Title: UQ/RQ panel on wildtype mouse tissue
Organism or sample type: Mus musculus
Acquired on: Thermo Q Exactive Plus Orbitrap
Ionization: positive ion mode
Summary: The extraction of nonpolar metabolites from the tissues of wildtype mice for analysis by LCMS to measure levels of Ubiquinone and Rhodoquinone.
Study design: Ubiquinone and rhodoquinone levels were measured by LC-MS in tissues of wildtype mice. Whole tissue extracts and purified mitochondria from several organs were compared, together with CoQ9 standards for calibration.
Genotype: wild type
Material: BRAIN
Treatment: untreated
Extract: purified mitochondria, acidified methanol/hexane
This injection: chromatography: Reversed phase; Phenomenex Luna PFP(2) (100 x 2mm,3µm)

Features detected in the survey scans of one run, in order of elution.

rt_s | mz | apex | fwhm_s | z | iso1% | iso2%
33 | 931.520 | 5.3e4 | 1 | - | - | -
33 | 838.259 | 4.6e4 | 1 | - | - | -
33 | 743.091 | 3.9e4 | 1 | - | - | -
33 | 735.085 | 3.9e4 | 1 | - | - | -
33 | 883.090 | 3.9e4 | 1 | - | - | -
33 | 679.222 | 3.7e4 | 1 | - | - | -
33 | 881.092 | 3.7e4 | 1 | - | - | -
33 | 650.025 | 3.7e4 | 2 | 1 | 26 | 29
33 | 681.210 | 3.5e4 | 1 | - | - | -
33 | 827.134 | 3.2e4 | 1 | - | - | -
33 | 653.191 | 2.9e4 | 1 | - | - | -
33 | 852.268 | 2.9e4 | 1 | - | - | -
33 | 860.533 | 2.8e4 | 3 | - | - | -
33 | 721.113 | 2.7e4 | 1 | - | - | -
33 | 922.230 | 2.6e4 | 1 | 2 | 58 | -
33 | 749.117 | 2.5e4 | 1 | - | - | -
33 | 665.995 | 2.5e4 | 3 | 1 | 37 | 64
33 | 737.073 | 2.3e4 | 2 | - | - | -
33 | 648.019 | 3.4e4 | 1 | - | - | -
33 | 807.080 | 2.8e4 | 1 | - | - | -
33 | 875.080 | 2.7e4 | 1 | - | - | -
33 | 719.120 | 2.6e4 | 1 | - | - | -
33 | 672.011 | 2.4e4 | 2 | 1 | 47 | 74
33 | 877.076 | 2.4e4 | 1 | - | - | -
33 | 835.530 | 5.4e4 | 2 | - | - | -
33 | 817.119 | 6.7e4 | 2 | 1 | 22 | 68
33 | 731.176 | 4.2e4 | 3 | - | - | -
33 | 781.143 | 2.3e4 | 3 | - | - | -
33 | 718.020 | 4.9e4 | 1 | - | - | -
33 | 761.151 | 4.9e4 | 1 | - | - | -
33 | 716.029 | 4.3e4 | 1 | - | - | -
33 | 720.019 | 4.0e4 | 1 | - | - | -
34 | 709.073 | 8.0e4 | 1 | - | - | -
34 | 717.062 | 7.6e4 | 1 | - | - | -
34 | 673.121 | 3.8e4 | 2 | 1 | 29 | -
34 | 709.206 | 3.1e4 | 3 | - | - | -
34 | 723.194 | 2.5e4 | 2 | - | - | -
34 | 719.053 | 3.1e4 | 1 | - | - | -
34 | 775.255 | 2.8e4 | 1 | - | - | -
34 | 688.191 | 2.3e4 | 2 | - | - | -
35 | 834.231 | 2.2e4 | 3 | - | - | -
35 | 772.509 | 2.7e4 | 2 | - | - | -
36 | 824.561 | 2.5e4 | 3 | 1 | 49 | 85
36 | 796.613 | 2.5e4 | 1 | - | - | -
36 | 950.524 | 2.5e4 | 4 | 1 | 64 | -
37 | 834.259 | 2.9e4 | 3 | - | - | -
37 | 817.706 | 5.8e4 | 3 | - | - | -
37 | 850.484 | 5.9e4 | 7 | 1 | 53 | -
37 | 949.510 | 4.5e4 | 6 | - | - | -
37 | 949.515 | 4.2e4 | 4 | - | - | -
37 | 926.522 | 5.7e4 | 6 | - | - | -
37 | 890.590 | 5.5e4 | 7 | - | - | -
37 | 826.570 | 3.6e4 | 6 | - | - | -
38 | 901.545 | 3.8e4 | 7 | - | - | -
38 | 941.478 | 3.7e4 | 6 | 1 | 62 | -
38 | 601.523 | 2.9e4 | 6 | - | - | -
38 | 884.509 | 2.6e4 | 2 | - | - | -
38 | 792.711 | 2.4e4 | 5 | - | - | -
38 | 734.674 | 2.3e4 | 5 | - | - | -
38 | 863.559 | 4.5e4 | 7 | - | - | -
38 | 908.627 | 3.5e4 | 1 | - | - | -
38 | 833.732 | 2.4e4 | 2 | - | - | -
38 | 610.180 | 5.3e4 | 9 | - | - | -
38 | 903.587 | 2.9e4 | 4 | - | - | -
38 | 854.586 | 2.4e4 | 1 | - | - | -
38 | 931.612 | 4.1e4 | 2 | - | - | -
38 | 908.600 | 3.2e4 | 1 | - | - | -
38 | 882.466 | 2.7e4 | 3 | - | - | -
38 | 871.604 | 2.5e4 | 2 | - | - | -
38 | 878.572 | 2.4e4 | 2 | - | - | -
38 | 631.549 | 3.3e4 | 6 | - | - | -
38 | 874.481 | 2.7e4 | 5 | - | - | -
38 | 797.611 | 2.7e4 | 1 | - | - | -
38 | 638.203 | 2.5e4 | 4 | - | - | -
38 | 864.552 | 2.6e4 | 3 | - | - | -
38 | 856.596 | 2.5e4 | 2 | - | - | -
39 | 881.606 | 4.5e4 | 4 | - | - | -
39 | 611.187 | 3.1e4 | 9 | - | - | -
39 | 678.469 | 2.5e4 | 4 | - | - | -
39 | 622.228 | 4.3e4 | 4 | - | - | -
39 | 858.505 | 4.0e4 | 2 | - | - | -
39 | 883.499 | 3.2e4 | 7 | - | - | -
39 | 932.616 | 3.0e4 | 2 | - | - | -
39 | 834.239 | 2.9e4 | 9 | - | - | -
39 | 606.548 | 2.6e4 | 5 | - | - | -
39 | 908.627 | 3.3e4 | 1 | - | - | -
39 | 822.613 | 2.7e4 | 2 | - | - | -
39 | 612.183 | 2.5e4 | 7 | - | - | -
39 | 623.226 | 9.4e4 | 3 | 1 | 25 | -
39 | 875.745 | 2.6e4 | 2 | - | - | -
40 | 621.307 | 4.1e4 | 3 | 1 | 43 | -
40 | 752.559 | 3.1e4 | 10 | - | - | -
40 | 841.573 | 2.7e4 | 5 | - | - | -
40 | 862.619 | 2.4e4 | 4 | - | - | -
40 | 848.605 | 2.3e4 | 4 | - | - | -
40 | 742.378 | 8.3e4 | 2 | 1 | 36 | -
40 | 931.583 | 4.1e4 | 2 | - | - | -
40 | 772.585 | 4.0e4 | 3 | - | - | -
40 | 752.281 | 3.1e4 | 3 | - | - | -
40 | 871.615 | 2.6e4 | 1 | - | - | -
40 | 645.308 | 2.3e4 | 2 | 1 | 59 | -
40 | 984.638 | 1.1e5 | 5 | 1 | 59 | 28
40 | 797.602 | 3.1e4 | 3 | - | - | -
40 | 982.626 | 3.1e4 | 3 | - | - | -
40 | 932.603 | 2.9e4 | 1 | - | - | -
40 | 981.604 | 2.9e4 | 3 | - | - | -
40 | 956.609 | 2.6e4 | 2 | - | - | -
40 | 764.605 | 4.7e4 | 4 | - | - | -
40 | 638.327 | 3.6e4 | 2 | - | - | -
40 | 903.574 | 3.1e4 | 4 | - | - | -
40 | 601.244 | 3.1e4 | 4 | - | - | -
40 | 971.559 | 2.8e4 | 4 | - | - | -
40 | 960.625 | 2.4e4 | 4 | 1 | 65 | -
40 | 957.621 | 1.1e5 | 5 | 1 | 70 | -
40 | 870.602 | 4.2e4 | 5 | - | - | -
40 | 908.600 | 2.8e4 | 1 | - | - | -
40 | 792.823 | 2.5e4 | 4 | - | - | -
41 | 980.613 | 4.6e4 | 4 | - | - | -
41 | 804.578 | 4.2e4 | 5 | - | - | -
41 | 643.287 | 3.1e4 | 2 | - | - | -
41 | 856.571 | 2.5e4 | 2 | - | - | -
41 | 885.549 | 6.5e4 | 10 | - | - | -
41 | 914.582 | 2.3e4 | 2 | - | - | -
41 | 858.530 | 7.7e4 | 5 | 1 | 79 | 46
41 | 936.606 | 2.3e4 | 5 | - | - | -
41 | 931.519 | 6.3e4 | 2 | - | - | -
41 | 886.543 | 3.5e4 | 4 | - | - | -
42 | 877.542 | 2.6e4 | 2 | - | - | -
42 | 759.222 | 1.1e5 | 216 | - | - | -
42 | 702.289 | 4.3e4 | 2 | - | - | -
42 | 978.561 | 3.2e4 | 2 | - | - | -
42 | 745.270 | 2.3e4 | 2 | - | - | -
42 | 912.377 | 2.3e4 | 2 | - | - | -
42 | 669.327 | 6.6e4 | 2 | 1 | 48 | -
42 | 713.286 | 3.7e4 | 1 | - | - | -
42 | 693.310 | 1.0e5 | 2 | - | - | -
42 | 977.575 | 6.0e4 | 2 | 1 | 65 | -
42 | 661.313 | 5.6e4 | 2 | 1 | 41 | -
42 | 639.171 | 5.5e4 | 2 | - | - | -
42 | 761.217 | 4.6e4 | 213 | 1 | 53 | -
42 | 743.271 | 4.3e4 | 2 | - | - | -
42 | 694.303 | 3.7e4 | 1 | 1 | 25 | -
42 | 698.128 | 2.8e4 | 3 | 1 | 49 | -
42 | 742.569 | 2.6e4 | 5 | - | - | -
42 | 701.287 | 1.0e5 | 2 | - | - | -
42 | 703.285 | 5.7e4 | 2 | 1 | 62 | 52
42 | 786.368 | 3.7e4 | 2 | - | - | -
42 | 641.172 | 3.6e4 | 3 | - | - | -
42 | 721.292 | 3.1e4 | 2 | - | - | -
42 | 749.613 | 3.0e4 | 2 | - | - | -
42 | 849.609 | 2.2e4 | 2 | - | - | -
42 | 655.349 | 6.3e4 | 2 | 1 | 36 | -
42 | 856.586 | 5.3e4 | 2 | - | - | -
42 | 890.397 | 2.8e4 | 2 | 1 | 53 | -
42 | 696.117 | 2.8e4 | 2 | - | - | -
42 | 677.287 | 2.4e4 | 2 | - | - | -
42 | 633.233 | 2.2e4 | 2 | - | - | -
42 | 621.207 | 7.6e4 | 3 | - | - | -
42 | 796.628 | 7.4e4 | 1 | - | - | -
42 | 630.223 | 5.6e4 | 2 | - | - | -
42 | 717.335 | 4.7e4 | 2 | - | - | -
42 | 775.607 | 2.5e4 | 6 | - | - | -
43 | 600.218 | 6.8e4 | 3 | - | - | -
43 | 737.583 | 6.7e4 | 11 | 1 | 19 | -
43 | 601.221 | 4.5e4 | 3 | - | - | -
43 | 858.732 | 3.5e4 | 5 | - | - | -
43 | 950.758 | 3.2e4 | 2 | - | - | -
43 | 953.571 | 3.2e4 | 2 | 1 | 67 | -
43 | 839.664 | 2.9e4 | 2 | - | - | -
43 | 886.731 | 2.7e4 | 4 | - | - | -
43 | 800.919 | 2.5e4 | 2 | 2 | 108 | -
43 | 734.303 | 2.4e4 | 3 | - | - | -
43 | 622.198 | 1.1e5 | 2 | - | - | -
43 | 816.576 | 1.0e5 | 57 | 1 | 49 | -
43 | 764.624 | 8.6e4 | 3 | - | - | -
43 | 927.750 | 6.7e4 | 2 | - | - | -
43 | 632.226 | 6.6e4 | 2 | - | - | -
43 | 770.598 | 6.5e4 | 9 | - | - | -
43 | 828.556 | 5.4e4 | 9 | 1 | 57 | -
43 | 648.207 | 5.0e4 | 2 | 1 | 41 | 30
43 | 848.559 | 5.0e4 | 2 | - | - | -
43 | 875.737 | 4.3e4 | 3 | - | - | -
43 | 657.365 | 4.1e4 | 2 | - | - | -
43 | 804.566 | 4.1e4 | 3 | - | - | -
43 | 792.354 | 3.8e4 | 2 | - | - | -
43 | 792.287 | 3.7e4 | 3 | - | - | -
43 | 793.478 | 3.6e4 | 2 | - | - | -
43 | 924.742 | 3.6e4 | 3 | - | - | -
43 | 740.393 | 3.4e4 | 2 | 1 | 46 | -
43 | 733.558 | 3.0e4 | 9 | - | - | -
43 | 833.710 | 2.8e4 | 5 | - | - | -
43 | 803.697 | 2.8e4 | 7 | - | - | -
43 | 952.777 | 2.5e4 | 3 | - | - | -
43 | 976.779 | 2.3e4 | 4 | 1 | 49 | -
43 | 800.641 | 2.2e4 | 2 | - | - | -
43 | 772.531 | 9.7e4 | 1 | - | - | -
43 | 608.223 | 9.2e4 | 3 | 1 | 29 | -
43 | 610.243 | 7.4e4 | 2 | - | - | -
43 | 934.544 | 7.2e4 | 3 | 1 | 62 | -
43 | 640.169 | 6.6e4 | 3 | - | - | -
